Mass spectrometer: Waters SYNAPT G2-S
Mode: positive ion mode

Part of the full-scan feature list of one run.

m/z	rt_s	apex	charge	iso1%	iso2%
339.178	182	1.3e3	-	-	-
485.196	182	9.9e2	-	-	-
435.126	182	7.1e2	-	-	-
229.121	187	4.1e3	-	-	-
243.120	187	4.0e3	-	-	-
467.154	187	3.2e3	-	-	-
219.102	187	2.5e3	-	-	-
332.151	187	2.2e3	-	-	-
297.168	187	1.7e3	-	-	-
408.134	187	1.7e3	-	-	-
447.125	187	1.6e3	-	-	-
173.096	187	1.4e3	-	-	-
222.111	187	1.2e3	-	-	-
424.165	187	1.2e3	-	-	-
441.174	187	1.1e3	-	-	-
123.118	187	1.1e3	-	-	-
116.071	187	1.0e3	-	-	-
417.116	187	9.8e2	-	-	-
247.133	190	3.9e3	-	-	-
374.253	190	2.4e3	-	-	-
252.124	190	2.4e3	-	-	-
219.138	190	1.7e3	-	-	-
275.128	190	1.6e3	-	-	-
280.116	190	1.6e3	-	-	-
187.112	190	1.3e3	-	-	-
159.082	190	1.1e3	-	-	-
246.116	190	6.8e2	-	-	-
309.131	195	3.8e3	1	18	-
327.105	195	2.7e3	-	-	-
279.122	195	1.7e3	-	-	-
231.138	195	1.2e3	-	-	-
456.226	195	1.1e3	-	-	-
337.163	199	1.9e3	-	-	-
448.254	199	1.8e3	-	-	-
401.118	199	1.6e3	-	-	-
277.142	199	1.3e3	-	-	-
221.153	199	8.9e2	-	-	-
259.096	203	3.5e3	-	-	-
233.154	203	2.4e3	-	-	-
161.060	203	2.4e3	-	-	-
227.070	203	1.0e3	-	-	-
225.124	203	9.9e2	-	-	-
429.185	207	3.7e3	-	-	-
239.126	207	3.4e3	-	-	-
203.070	207	3.4e3	-	-	-
337.089	207	3.2e3	-	-	-
450.178	207	3.2e3	-	-	-
177.164	207	2.3e3	-	-	-
225.044	207	1.4e3	-	-	-
125.097	207	1.3e3	-	-	-
257.081	207	8.7e2	-	-	-
447.196	210	4.0e3	-	-	-
371.167	210	2.4e3	-	-	-
391.100	210	1.6e3	-	-	-
271.096	210	7.6e2	-	-	-
321.094	210	7.1e2	-	-	-
427.229	210	6.9e2	-	-	-
232.097	210	5.3e2	-	-	-
365.119	215	3.7e3	-	-	-
394.197	215	2.3e3	-	-	-
431.187	215	1.7e3	-	-	-
195.100	215	1.4e3	-	-	-
327.197	215	4.9e2	-	-	-
401.141	219	3.4e3	-	-	-
231.100	219	3.4e3	-	-	-
255.120	219	2.3e3	-	-	-
261.110	219	2.2e3	-	-	-
221.117	219	1.4e3	-	-	-
201.956	219	1.3e3	-	-	-
465.136	219	1.3e3	-	-	-
385.120	219	1.2e3	-	-	-
497.126	224	3.9e3	-	-	-
137.060	224	2.9e3	-	-	-
167.107	224	2.8e3	-	-	-
211.132	224	2.7e3	-	-	-
477.137	224	2.6e3	-	-	-
189.091	224	2.1e3	-	-	-
215.107	224	1.9e3	-	-	-
173.079	224	1.9e3	-	-	-
229.083	224	1.6e3	-	-	-
316.117	224	1.3e3	-	-	-
187.127	224	4.5e2	-	-	-
273.112	227	2.8e3	-	-	-
253.143	227	2.6e3	-	-	-
321.168	227	1.3e3	-	-	-
335.146	227	9.3e2	-	-	-
281.103	227	7.7e2	-	-	-
413.178	227	7.2e2	-	-	-
173.133	232	3.6e3	-	-	-
443.154	232	3.2e3	-	-	-
231.136	232	2.9e3	-	-	-
343.139	232	2.8e3	-	-	-
295.115	232	8.0e2	-	-	-
503.117	232	6.0e2	-	-	-
144.993	232	4.8e2	-	-	-
434.141	232	4.6e2	-	-	-
277.106	235	1.4e3	-	-	-
136.932	239	9.9e2	-	-	-
364.060	244	4.0e3	-	-	-
139.007	244	4.0e3	-	-	-
